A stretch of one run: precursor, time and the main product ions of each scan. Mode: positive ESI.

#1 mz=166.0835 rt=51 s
103.0554 6
120.0154 3
120.0811 100
121.0862 8
124.0872 5
131.0453 8
143.9923 3
149.0514 3
162.0145 3
166.0855 100

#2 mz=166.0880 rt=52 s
103.0553 3
109.0652 2
120.0800 78
121.0848 4
149.0619 3
166.0859 100

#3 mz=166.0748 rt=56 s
103.0521 6
120.0801 100
121.0848 6
131.0495 2
143.9984 2
149.0591 2

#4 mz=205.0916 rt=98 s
144.0765 7
151.0836 3
159.0916 13
160.0939 3
169.0825 4
170.0619 4
181.9523 4
187.0999 5
188.0696 100
189.0751 15

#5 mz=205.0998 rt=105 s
107.0844 3
120.0518 5
146.0625 18
159.0885 4
188.0697 100
189.0741 13
205.0967 31

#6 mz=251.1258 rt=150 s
98.9711 17
131.0669 11
193.0556 21
201.9308 16
215.0183 14
233.1440 16
249.1065 17
251.1288 100

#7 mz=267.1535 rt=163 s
109.0294 6
166.0869 28
190.9917 20
249.1517 15
265.1382 18
265.2324 4
267.1563 100

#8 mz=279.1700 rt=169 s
86.0964 27
120.0798 34
158.0366 23
166.0818 13
235.0734 11
243.0350 13
262.1595 16
279.1674 100

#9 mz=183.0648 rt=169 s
95.0492 12
97.9709 15
123.0445 43
124.0437 18
141.9613 37
155.0352 24
155.0650 19
159.9664 26
165.9617 25
177.9609 29
183.0682 100

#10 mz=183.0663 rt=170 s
95.0485 42
109.1017 2
113.9652 9
123.0440 19
140.0483 11
155.0704 40
155.9788 10
159.9688 33
160.9704 8
178.9785 5
183.0670 100

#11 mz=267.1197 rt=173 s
137.0580 12
171.0767 12
175.0739 15
187.0802 13
189.0909 9
192.0710 18
199.0757 12
207.0734 10
213.1228 10
219.1039 11
238.1232 10
249.1095 100
250.1196 24
267.1161 9

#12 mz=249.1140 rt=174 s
125.9856 7
158.0675 7
173.0552 7
181.0768 5
189.1101 8
190.0668 7
191.1125 16
203.0902 9
204.0807 8
226.9771 6
234.0818 4
249.1152 100

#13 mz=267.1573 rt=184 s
121.0977 2
159.0863 2
169.0690 2
187.0759 4
188.0789 2
190.1307 2
193.0360 2
207.1359 1
221.0710 3
231.1015 2
249.1091 14
263.1047 1
265.1411 1
267.1564 100

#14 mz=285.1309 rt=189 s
95.0873 12
103.0764 10
129.0538 10
140.0710 5
155.1086 8
177.1589 11
179.0453 10
207.1025 11
211.0027 6
220.0526 10
235.0803 8
249.1889 13
273.1213 8
285.1274 100

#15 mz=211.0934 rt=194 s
100.0770 5
125.0568 6
128.9546 2
145.0235 4
150.0315 7
162.0040 8
167.1053 6
178.0562 4
192.0694 10
211.0914 100

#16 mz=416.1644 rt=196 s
125.0981 18
194.0912 14
196.0730 15
205.0912 30
207.0946 37
208.0946 13
209.0482 22
221.1110 20
228.0609 13
235.0971 13
295.0926 29
368.2051 24
401.2036 19
416.1591 100

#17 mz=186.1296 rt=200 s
97.0640 8
114.9673 6
138.9963 17
141.0043 12
145.9644 7
151.1138 17
163.1151 100
164.1176 14
167.1108 15
169.0837 13
177.9844 18
181.1158 12
181.9493 8
186.1263 65

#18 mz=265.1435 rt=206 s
100.1121 46
128.9822 12
154.1192 14
186.1486 43
214.0751 11
214.1408 22
221.0294 12
222.0735 13
228.1591 33
240.0901 26
246.1729 11
247.1533 11
250.0968 20
265.1430 100

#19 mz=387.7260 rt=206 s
100.1114 71
228.1617 31
229.1606 16
240.0948 16
246.1664 15
252.0912 40
258.0986 16
265.1428 81
266.1535 17
284.1253 26
288.1109 100
302.1255 96
303.1327 18
306.1270 20

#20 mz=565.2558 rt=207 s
181.0502 11
252.0897 22
253.0924 10
270.1024 24
284.1231 27
288.1089 72
302.1267 100
306.1198 24
320.1381 26
338.1084 39
340.0956 21
529.2758 51
530.2766 25
565.2579 64

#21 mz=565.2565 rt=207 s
252.0928 17
268.1465 19
270.1039 40
284.1200 55
288.1120 85
289.1177 18
302.1288 100
303.1318 18
306.1243 25
320.1399 15
321.1192 14
338.1037 22
529.2788 27
565.2602 59

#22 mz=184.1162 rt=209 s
95.0503 18
125.0975 17
139.1065 24
141.9594 15
143.0807 23
152.0071 17
155.0696 17
156.1304 14
159.9682 15
161.0987 88
163.1143 31
179.9594 15
181.1284 27
184.1153 100

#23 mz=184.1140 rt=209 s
138.1379 7
143.9600 7
149.9426 2
156.1214 7
157.1363 7
159.9696 18
161.0995 28
162.0975 9
163.1152 17
177.9760 7
180.1131 5
184.1146 100

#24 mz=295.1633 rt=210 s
121.0357 13
199.0757 13
215.0686 22
221.0918 12
227.0998 12
233.1063 11
242.0148 13
258.1023 15
277.1583 57
277.1883 11
278.1656 15
288.1170 11
293.1772 10
295.1618 100

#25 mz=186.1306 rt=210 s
79.0207 14
107.0551 9
112.0745 9
114.9696 14
127.0945 11
133.1032 9
163.1143 100
164.1142 11
167.1441 10
181.1298 17
186.1340 66

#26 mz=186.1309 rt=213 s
84.9622 14
93.0666 16
117.0727 12
121.0671 8
145.1025 29
149.0926 10
163.1139 100
164.1193 15
167.1023 8
181.1247 33
181.9503 13
186.1299 95

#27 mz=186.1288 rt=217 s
93.0311 8
107.0534 5
123.1153 9
127.0926 8
145.0996 6
151.1104 6
163.1135 100
163.9393 5
164.1182 21
167.0275 6
167.1025 6
181.1250 27
182.1271 6
186.1295 68

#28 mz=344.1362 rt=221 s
187.0253 16
244.9975 23
254.1154 13
266.1061 59
277.0766 15
284.1272 19
298.1365 13
302.1284 28
304.1416 15
316.1433 48
325.0904 12
326.0949 16
334.1477 24
344.1373 100

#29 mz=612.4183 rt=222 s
254.1366 4
282.1667 12
317.2243 4
335.2219 3
353.2422 100
354.2455 23
355.2463 5
381.1419 2

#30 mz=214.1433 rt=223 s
100.1085 17
116.1036 15
167.0161 25
167.9453 25
186.1466 100
187.1468 22
203.1591 5

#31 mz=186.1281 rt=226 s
127.0996 19
142.9689 10
145.1038 28
163.1146 100
164.1171 15
181.1243 3
186.1316 63

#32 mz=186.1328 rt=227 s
99.0584 17
127.0941 10
145.1054 21
146.9647 12
161.1023 17
163.1174 66
181.1277 61
186.1332 100

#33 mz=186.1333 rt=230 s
75.0272 4
127.0902 8
133.9612 3
145.1061 46
162.9966 9
163.0483 8
163.1158 100
164.1179 2
167.1009 10
181.1241 28
181.9513 9
186.1300 50

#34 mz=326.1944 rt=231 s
123.0387 6
137.0245 6
201.0438 6
210.1464 6
233.1512 5
233.1775 6
254.1369 7
255.0213 5
267.2717 16
283.0735 6
285.2792 6
308.1695 5
311.1335 9
326.1946 100

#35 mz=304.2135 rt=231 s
100.1101 23
123.0409 20
155.9786 15
181.0825 12
186.1478 15
188.0532 13
192.0901 12
211.0181 19
214.1430 100
215.1407 24
232.1562 21
241.1415 16
245.0801 12
265.0628 18

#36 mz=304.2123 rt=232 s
100.1126 12
186.1449 21
187.1521 7
214.1444 100
215.1475 7
217.1090 7
239.1767 9
243.1073 10
245.0361 12
256.1948 10
281.0479 11
285.1147 10
287.0602 7
291.0647 7

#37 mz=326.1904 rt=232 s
99.0428 17
125.0592 8
144.1663 13
159.0782 7
173.1334 11
175.1455 10
233.1640 10
236.1309 10
250.1498 8
254.1380 14
265.1394 9
266.0926 9
283.0562 6
326.1926 100

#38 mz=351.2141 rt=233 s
106.0354 7
186.0493 5
188.1324 6
206.0939 6
233.1258 6
275.1392 6
293.1732 4
305.1711 5
309.0363 6
317.1701 5
330.3283 3
333.2071 15
349.2017 12
351.2128 100

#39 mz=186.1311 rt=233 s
96.0143 7
109.0627 7
127.0956 13
145.1049 24
161.0986 10
163.1138 100
164.1128 2
181.1264 36
181.8232 3
186.1313 80

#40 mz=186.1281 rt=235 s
79.0206 3
120.9749 4
124.0855 4
125.0290 5
127.0960 7
128.0949 3
158.0082 3
163.1138 100
163.9400 3
164.1126 6
166.9188 4
181.1251 33
183.1312 6
186.1295 85

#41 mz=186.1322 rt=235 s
93.0337 2
99.0643 11
127.0896 4
145.1037 6
161.0992 3
163.0893 3
163.1139 79
164.1137 9
167.1444 4
181.1281 17
182.1221 6
186.1316 100

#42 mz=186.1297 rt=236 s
79.0204 5
100.0551 5
114.9728 4
139.0778 7
145.1014 6
162.9973 6
163.1149 100
163.9412 6
164.1165 21
165.1239 4
167.1106 7
181.1267 24
182.1240 21
186.1301 75

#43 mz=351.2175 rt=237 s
122.0956 100
169.0928 80
175.1122 69
194.9868 83
206.0926 82
211.1296 67
283.0452 51
293.0999 69
310.1394 58
313.1070 62
329.1295 69
333.1750 83
333.2078 73
335.2265 59

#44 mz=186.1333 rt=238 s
89.0450 7
95.0155 7
99.0615 3
110.0662 3
123.9421 3
127.0921 10
127.9714 4
145.1066 3
163.1146 91
164.1155 11
181.1254 36
186.1311 100

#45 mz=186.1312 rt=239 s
97.0453 16
99.0621 13
102.9733 13
113.9648 9
114.9699 10
127.0939 48
145.1023 5
162.8092 10
163.1149 62
181.1256 52
186.1301 100

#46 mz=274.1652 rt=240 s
129.0556 13
145.1171 5
146.1167 5
168.9957 4
186.1462 4
196.1326 5
213.0859 4
214.1428 47
215.1414 4
228.1577 27
242.1408 100
243.1460 12
244.1445 6
274.1636 83

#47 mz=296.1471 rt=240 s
99.0806 5
128.1087 23
154.1189 4
161.1336 5
189.0672 4
195.0289 3
199.0693 5
210.1205 4
223.0732 3
228.1583 100
229.1605 32
233.1287 4
277.1794 4
296.1496 99

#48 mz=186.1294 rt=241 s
79.0223 6
93.0397 9
97.0424 4
107.0523 6
117.0731 6
122.0381 5
125.0630 5
127.0939 16
143.9986 7
163.1129 88
164.1134 19
165.1143 9
181.1289 31
186.1316 100

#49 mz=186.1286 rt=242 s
75.0275 7
79.0244 6
89.0384 4
93.0390 8
102.0397 5
114.9709 5
121.0714 8
123.0869 4
145.0995 7
145.1158 6
163.1146 100
164.1158 6
181.1258 38
186.1305 87

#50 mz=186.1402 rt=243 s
81.9602 7
107.0532 11
109.0634 7
113.9630 3
127.0931 30
135.0880 7
145.1041 38
161.0948 7
163.1163 100
164.1138 30
165.1107 9
181.1259 58
182.1320 11

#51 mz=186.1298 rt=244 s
83.0865 4
127.0952 7
145.1033 9
163.1147 100
163.9402 3
164.1180 7
165.1139 3
181.1235 29
181.9480 6
182.1306 9
186.1305 81

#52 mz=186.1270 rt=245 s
79.0209 4
93.0390 3
102.0393 3
107.0499 2
127.0930 10
145.1031 20
163.1153 100
164.1185 7
165.1184 2
168.1546 3
180.0166 3
180.1089 3
181.1252 27
182.1214 4

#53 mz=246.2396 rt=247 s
100.1132 23
118.1264 7
129.0890 9
131.0472 8
158.9701 5
159.0762 6
160.0175 6
173.1161 7
178.9444 5
186.1474 12
188.0023 9
214.1461 7
228.2267 5
246.2401 100

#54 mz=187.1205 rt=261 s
86.0595 26
140.0317 23
145.1022 16
163.1202 26
163.9412 29
181.0210 15
181.1350 18
182.1287 18
187.1177 100

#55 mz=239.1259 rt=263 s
85.1006 11
181.0871 10
221.0743 11
239.1228 100

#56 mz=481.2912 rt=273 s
219.1253 3
223.1142 4
228.1596 100
229.1631 22
250.1422 4
254.1329 12
255.1387 7
335.1192 4
381.1939 4
415.1713 3
429.3271 4
479.2213 3
479.2735 4
481.2866 80

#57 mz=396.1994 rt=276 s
228.1589 100
229.1634 16
250.1420 3
396.2001 73

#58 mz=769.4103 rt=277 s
228.1591 68
229.1623 10
396.1989 100
397.2023 21
398.2003 2
398.2510 9

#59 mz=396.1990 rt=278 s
228.1592 100
229.1627 10
250.1397 3
396.1986 65

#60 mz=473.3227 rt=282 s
118.1264 4
201.1764 7
206.9316 4
210.1458 14
211.1528 7
228.1585 100
229.1659 11
242.1755 15
243.1809 4
271.0963 4
327.2738 10
455.3065 4
456.3174 6
473.3183 13

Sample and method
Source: Homo sapiens
Acquired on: maXis
Preparation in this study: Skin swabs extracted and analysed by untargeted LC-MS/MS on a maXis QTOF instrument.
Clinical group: psoriasis
Material: skin swab
Data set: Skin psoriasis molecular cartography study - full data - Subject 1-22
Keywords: Skin, Psoriasis
Repository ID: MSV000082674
